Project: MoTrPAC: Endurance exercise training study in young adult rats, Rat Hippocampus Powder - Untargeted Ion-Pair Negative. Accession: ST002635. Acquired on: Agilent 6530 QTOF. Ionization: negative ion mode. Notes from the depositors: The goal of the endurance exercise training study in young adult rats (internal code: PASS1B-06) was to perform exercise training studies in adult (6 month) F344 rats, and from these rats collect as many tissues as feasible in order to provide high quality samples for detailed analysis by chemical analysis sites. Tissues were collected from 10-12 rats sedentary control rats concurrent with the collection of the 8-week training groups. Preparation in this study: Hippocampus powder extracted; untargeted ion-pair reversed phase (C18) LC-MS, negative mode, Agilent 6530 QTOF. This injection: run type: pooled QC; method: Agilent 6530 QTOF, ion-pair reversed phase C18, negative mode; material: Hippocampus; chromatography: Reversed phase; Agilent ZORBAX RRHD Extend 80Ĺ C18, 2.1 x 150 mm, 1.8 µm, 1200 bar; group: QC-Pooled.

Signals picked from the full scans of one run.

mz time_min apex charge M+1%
607.245 15.65 1.2e3 - -
714.257 15.65 1.1e3 - -
571.337 15.67 4.7e3 - -
443.240 15.67 4.2e3 1 34
568.358 15.67 3.1e3 - -
609.519 15.67 2.9e3 - -
666.430 15.67 2.5e3 1 42
531.191 15.67 1.9e3 - -
907.675 15.67 1.6e3 - -
711.282 15.67 1.4e3 - -
801.587 15.67 1.4e3 - -
537.320 15.67 1.3e3 - -
846.520 15.67 1.2e3 1 57
561.358 15.67 1.2e3 - -
613.193 15.67 1.1e3 - -
534.165 15.67 1.1e3 - -
869.557 15.67 1.0e3 - -
663.458 15.69 3.7e3 1 46
449.188 15.69 2.7e3 1 31
528.216 15.69 1.9e3 - -
849.496 15.69 1.4e3 - -
461.144 15.69 1.4e3 - -
699.387 15.69 1.3e3 - -
947.526 15.69 1.3e3 - -
635.342 15.69 1.2e3 - -
610.221 15.69 1.2e3 - -
741.294 15.69 1.1e3 - -
389.298 15.70 4.5e3 - -
567.343 15.70 3.5e3 - -
998.167 15.70 3.4e3 1 41
784.586 15.70 1.1e3 - -
465.310 15.70 1.1e3 - -
402.297 15.70 1.0e3 - -
564.367 15.72 3.0e3 - -
947.865 15.72 1.1e3 - -
822.276 15.72 1.0e3 - -
634.338 15.74 3.0e3 - -
414.226 15.74 2.6e3 - -
626.349 15.74 2.5e3 1 35
411.252 15.75 1.7e3 - -
798.274 15.75 1.3e3 - -
622.370 15.75 1.3e3 - -
480.310 15.77 4.2e3 1 31
627.433 15.77 2.3e3 1 28
621.336 15.77 1.9e3 - -
923.525 15.77 1.5e3 - -
628.322 15.77 1.2e3 - -
755.307 15.79 4.0e3 - -
952.403 15.79 3.7e3 1 37
389.306 15.79 3.0e3 - -
540.367 15.79 3.0e3 1 40
806.447 15.79 2.2e3 1 46
662.375 15.79 1.0e3 - -
464.314 15.80 3.7e3 - -
841.292 15.80 1.3e3 - -
634.266 15.80 1.1e3 - -
584.378 15.80 1.1e3 - -
883.250 15.80 1.0e3 - -
415.308 15.82 2.9e3 1 44
465.320 15.82 2.1e3 - -
931.526 15.82 1.7e3 1 61
912.489 15.82 1.0e3 - -
914.503 15.82 1.0e3 - -
1038.018 15.84 1.4e3 - -
660.379 15.84 1.0e3 - -
389.299 15.85 4.5e3 1 33
1032.368 15.85 2.2e3 1 50
597.360 15.85 1.8e3 - -
1122.997 15.85 1.4e3 - -
681.337 15.85 1.2e3 - -
267.235 15.85 1.1e3 - -
924.525 15.85 1.1e3 - -
698.424 15.87 1.4e3 - -
949.533 15.87 1.2e3 - -
844.493 15.87 1.0e3 - -
569.357 15.89 4.6e3 1 35
566.382 15.89 2.2e3 1 58
712.439 15.89 2.2e3 1 69
611.370 15.89 2.2e3 - -
877.501 15.89 1.5e3 - -
965.534 15.89 1.1e3 - -
842.501 15.89 1.1e3 - -
715.415 15.90 4.6e3 1 44
305.249 15.90 3.9e3 - -
596.357 15.90 2.7e3 - -
390.226 15.90 1.5e3 - -
546.318 15.90 1.2e3 - -
680.417 15.90 1.1e3 - -
387.251 15.90 1.1e3 - -
701.399 15.92 2.9e3 1 55
905.514 15.92 1.3e3 1 82
908.532 15.92 1.2e3 - -
824.608 15.92 1.2e3 - -
1075.152 15.94 3.1e3 - -
574.333 15.94 1.5e3 - -
790.582 15.94 1.3e3 - -
499.364 15.94 1.2e3 - -
826.480 15.94 1.1e3 - -
209.949 15.94 1.0e3 - -
744.288 15.94 1.0e3 - -
990.175 15.95 3.9e3 1 38
552.354 15.95 3.9e3 - -
1160.128 15.95 2.8e3 1 33
1012.183 15.95 2.4e3 1 39
610.373 15.95 2.2e3 - -
961.623 15.95 1.8e3 1 51
647.291 15.95 1.8e3 1 28
644.316 15.95 1.8e3 1 44
983.604 15.95 1.3e3 - -
851.503 15.95 1.0e3 - -
437.268 15.95 1.0e3 - -
468.283 15.95 1.0e3 - -
415.308 15.97 3.0e3 - -
562.356 15.97 2.5e3 1 38
283.264 15.97 2.0e3 - -
494.327 15.97 1.6e3 - -
312.172 15.97 1.2e3 - -
728.645 15.97 1.1e3 - -
1088.651 15.98 4.0e3 1 51
1173.627 15.98 2.6e3 1 49
899.512 15.98 1.1e3 - -
749.358 16.00 3.2e3 1 30
508.340 16.00 3.1e3 1 24
1051.515 16.00 1.8e3 1 42
746.384 16.00 1.5e3 - -
789.448 16.00 1.4e3 - -
848.542 16.00 1.3e3 - -
112.986 16.00 1.2e3 - -
831.360 16.00 1.1e3 - -
752.333 16.02 3.4e3 1 32
494.300 16.02 3.1e3 - -
1105.740 16.02 2.8e3 1 51
948.552 16.02 2.2e3 1 80
143.992 16.02 2.2e3 - -
611.525 16.02 1.8e3 - -
828.611 16.02 1.7e3 - -
834.337 16.02 1.5e3 - -
974.590 16.02 1.5e3 - -
945.576 16.03 2.7e3 1 56
837.310 16.03 2.4e3 - -
1030.555 16.03 1.4e3 1 57
1056.819 16.03 1.2e3 1 92
922.288 16.03 1.1e3 - -
758.531 16.03 1.1e3 - -
504.217 16.05 4.4e3 1 34
811.677 16.05 3.7e3 1 64
586.220 16.05 1.7e3 - -
592.168 16.05 1.4e3 - -
583.244 16.05 1.4e3 - -
919.311 16.05 1.3e3 - -
439.140 16.05 1.1e3 - -
510.166 16.05 1.1e3 - -
894.682 16.05 1.0e3 - -
501.243 16.07 3.0e3 1 32
697.463 16.07 2.1e3 - -
437.145 16.07 2.1e3 - -
506.326 16.07 2.0e3 - -
700.436 16.07 1.8e3 - -
923.865 16.07 1.5e3 1 76
1001.843 16.07 1.2e3 1 68
507.192 16.08 3.1e3 - -
425.189 16.08 3.0e3 1 42
586.531 16.08 1.7e3 1 40
671.198 16.08 1.3e3 - -
608.394 16.10 4.9e3 1 46
589.194 16.10 1.8e3 - -
951.279 16.10 1.2e3 - -
866.300 16.12 1.8e3 - -
696.348 16.12 1.4e3 - -
604.364 16.12 1.3e3 - -
781.323 16.12 1.1e3 - -
641.474 16.15 2.8e3 1 54
732.453 16.15 1.7e3 1 58
669.460 16.15 1.4e3 - -
609.486 16.15 1.1e3 - -
413.268 16.17 3.5e3 - -
889.587 16.17 3.0e3 1 52
886.611 16.17 2.6e3 - -
612.235 16.17 2.2e3 1 28
644.450 16.17 2.0e3 - -
618.184 16.17 1.9e3 - -
720.479 16.17 1.8e3 - -
755.442 16.17 1.6e3 - -
536.182 16.17 1.5e3 - -
974.568 16.17 1.4e3 - -
863.710 16.17 1.3e3 1 65
726.455 16.17 1.3e3 - -
530.232 16.18 4.8e3 1 34
889.724 16.18 4.5e3 1 65
571.854 16.18 3.9e3 - -
463.160 16.18 3.4e3 - -
527.258 16.18 2.9e3 - -
611.544 16.18 2.8e3 1 52
971.726 16.18 2.4e3 - -
854.627 16.18 1.7e3 - -
609.262 16.18 1.6e3 - -
645.493 16.18 1.5e3 - -
837.446 16.18 1.3e3 1 57
939.739 16.18 1.2e3 - -
700.187 16.18 1.0e3 - -
533.207 16.20 3.8e3 1 23
752.467 16.20 2.9e3 1 48
749.492 16.20 2.0e3 1 51
615.210 16.20 1.9e3 - -
613.532 16.20 1.5e3 - -
830.628 16.20 1.4e3 - -
703.159 16.20 1.1e3 - -
465.156 16.20 1.1e3 - -
1026.199 16.22 2.0e3 - -
761.415 16.22 1.6e3 1 58
949.881 16.23 1.8e3 1 77
1038.018 16.23 1.6e3 - -
528.261 16.23 1.1e3 - -
992.511 16.23 1.0e3 - -
719.247 16.27 4.0e3 1 29
804.225 16.27 3.1e3 1 42
1059.156 16.27 2.4e3 - -
869.566 16.27 1.5e3 - -
578.349 16.27 1.1e3 - -
634.271 16.28 4.5e3 1 37
889.202 16.28 2.9e3 1 29
1144.135 16.28 1.7e3 1 62
768.544 16.28 1.0e3 - -
546.317 16.30 3.1e3 1 30
974.178 16.30 3.0e3 1 43
418.300 16.30 1.1e3 - -
474.978 16.30 1.1e3 - -
808.477 16.30 1.1e3 - -
435.291 16.30 1.0e3 - -
231.943 16.32 1.7e3 - -
882.515 16.35 1.1e3 - -
444.317 16.37 2.3e3 - -
492.320 16.37 2.1e3 - -
898.509 16.37 1.9e3 - -
1049.010 16.37 1.6e3 2 140
1060.503 16.38 1.2e3 - -
445.369 16.40 1.6e3 - -
569.359 16.40 1.5e3 - -
495.300 16.40 1.5e3 - -
552.373 16.40 1.0e3 - -
889.523 16.42 2.1e3 - -
389.268 16.42 1.8e3 - -
826.488 16.42 1.5e3 - -
443.247 16.42 1.2e3 - -
506.243 16.42 1.0e3 - -
307.265 16.43 4.9e3 1 28
656.832 16.43 4.6e3 - -
932.537 16.43 1.3e3 - -
915.536 16.43 1.1e3 - -
974.498 16.43 1.1e3 - -
891.534 16.45 1.5e3 1 68
852.503 16.45 1.2e3 - -
807.622 16.45 1.2e3 - -
474.244 16.45 1.1e3 - -
599.370 16.47 1.6e3 - -
392.241 16.47 1.6e3 - -
933.543 16.47 1.6e3 - -
1122.996 16.47 1.6e3 - -
913.576 16.47 1.3e3 1 88
794.583 16.47 1.1e3 - -
919.019 16.47 1.1e3 1 66
269.248 16.48 3.0e3 - -
886.566 16.48 1.6e3 - -
354.227 16.48 1.4e3 - -
890.531 16.48 1.2e3 - -
596.390 16.48 1.1e3 - -
861.507 16.50 1.9e3 1 62
931.529 16.50 1.7e3 - -
580.342 16.50 1.1e3 - -
351.252 16.52 1.7e3 - -
810.490 16.52 1.2e3 - -
1083.024 16.53 4.7e3 2 91
1115.499 16.53 4.2e3 2 97
1157.995 16.53 2.3e3 2 79
1094.016 16.53 2.2e3 2 99
466.328 16.53 1.2e3 - -
828.503 16.53 1.0e3 - -
1040.214 16.55 1.4e3 - -
1136.505 16.55 1.3e3 2 103
1104.023 16.55 1.1e3 2 119
1157.987 16.57 1.9e3 2 98
850.537 16.57 1.8e3 1 82
729.646 16.57 1.5e3 - -
729.595 16.57 1.5e3 - -
935.543 16.57 1.4e3 - -
748.486 16.57 1.2e3 - -
812.515 16.57 1.0e3 - -
903.564 16.58 1.2e3 - -
556.981 16.58 1.1e3 - -
527.310 16.58 1.1e3 - -
311.169 16.60 4.5e3 - -
571.370 16.60 1.5e3 1 41
459.329 16.62 1.3e3 - -
1075.963 16.62 1.2e3 - -
1047.515 16.63 1.4e3 1 62
494.329 16.67 1.6e3 - -
820.606 16.67 1.3e3 - -
936.557 16.67 1.1e3 - -
880.520 16.68 1.9e3 - -
962.541 16.68 1.9e3 - -
832.531 16.68 1.2e3 - -
965.500 16.68 1.0e3 - -
545.282 16.70 1.2e3 - -
417.323 16.72 3.0e3 1 37
963.487 16.72 1.2e3 1 65
889.560 16.72 1.2e3 - -
651.406 16.72 1.1e3 - -
905.549 16.72 1.0e3 - -
878.515 16.73 2.9e3 - -
906.546 16.73 1.9e3 - -
904.558 16.73 1.7e3 - -
820.594 16.73 1.6e3 - -
704.569 16.73 1.1e3 - -
721.315 16.73 1.0e3 - -
907.536 16.75 2.7e3 - -
891.534 16.75 2.0e3 - -
878.558 16.75 1.7e3 - -
835.513 16.75 1.5e3 1 81
870.575 16.75 1.4e3 1 85
561.358 16.75 1.1e3 - -
1077.501 16.75 1.0e3 - -
551.360 16.77 3.9e3 1 50
544.281 16.77 2.6e3 - -
805.566 16.77 1.1e3 - -
963.543 16.77 1.1e3 - -
410.162 16.77 1.0e3 - -
614.355 16.78 3.8e3 1 36
636.340 16.78 1.3e3 - -
390.001 16.78 1.1e3 - -
590.392 16.78 1.1e3 - -
1131.484 16.78 1.0e3 1 98
458.331 16.80 1.5e3 - -
390.312 16.80 1.2e3 - -
459.334 16.80 1.0e3 - -
794.583 16.82 2.4e3 - -
879.520 16.82 1.9e3 - -
828.509 16.82 1.2e3 1 55
595.994 16.82 1.1e3 - -
474.978 16.83 1.1e3 - -
935.554 16.85 1.5e3 - -
1076.499 16.85 1.2e3 - -
794.541 16.87 4.6e3 - -
852.503 16.87 1.6e3 - -
484.276 16.87 1.5e3 - -
929.531 16.87 1.1e3 - -
1104.466 16.87 1.0e3 - -
1083.025 16.88 2.4e3 2 129
933.550 16.88 1.7e3 - -
763.574 16.88 1.1e3 - -
774.588 16.90 1.7e3 - -
915.528 16.90 1.3e3 1 69
387.025 16.90 1.3e3 - -
1094.016 16.90 1.3e3 2 102
903.965 16.92 2.1e3 2 56
1019.502 16.92 1.8e3 - -
845.562 16.92 1.6e3 - -
1060.499 16.92 1.3e3 2 106
842.584 16.92 1.3e3 - -
903.573 16.92 1.3e3 - -
935.543 16.92 1.2e3 - -
814.529 16.92 1.2e3 - -
812.507 16.92 1.1e3 - -
901.586 16.92 1.0e3 - -
1018.012 16.93 4.6e3 2 98
547.396 16.93 2.8e3 - -
1054.229 16.93 2.1e3 1 45
961.532 16.93 1.9e3 - -
613.384 16.93 1.8e3 - -
742.652 16.93 1.8e3 - -
928.531 16.93 1.4e3 - -
871.577 16.93 1.3e3 - -
833.498 16.93 1.0e3 1 77
511.018 16.93 1.0e3 - -
610.409 16.95 1.5e3 - -
312.173 16.95 1.2e3 - -
740.519 16.97 1.0e3 - -
859.514 16.98 1.2e3 - -
959.622 16.98 1.1e3 - -
613.560 17.00 3.7e3 1 59
425.277 17.00 3.5e3 - -
614.251 17.00 2.9e3 - -
617.226 17.00 2.3e3 - -
359.296 17.00 2.3e3 - -
426.279 17.00 1.7e3 - -
639.399 17.00 1.7e3 - -
507.279 17.00 1.6e3 - -
889.521 17.00 1.5e3 1 75
736.512 17.00 1.4e3 - -
985.832 17.00 1.4e3 - -
623.574 17.00 1.0e3 - -
649.527 17.02 4.6e3 1 51
1011.858 17.02 4.5e3 1 85
1029.875 17.02 4.3e3 1 85
535.224 17.02 3.7e3 1 34
510.254 17.02 3.1e3 - -
652.503 17.02 3.0e3 1 56
756.499 17.02 3.0e3 1 62
465.176 17.02 2.6e3 - -
753.524 17.02 2.5e3 1 61
873.776 17.02 1.9e3 1 77
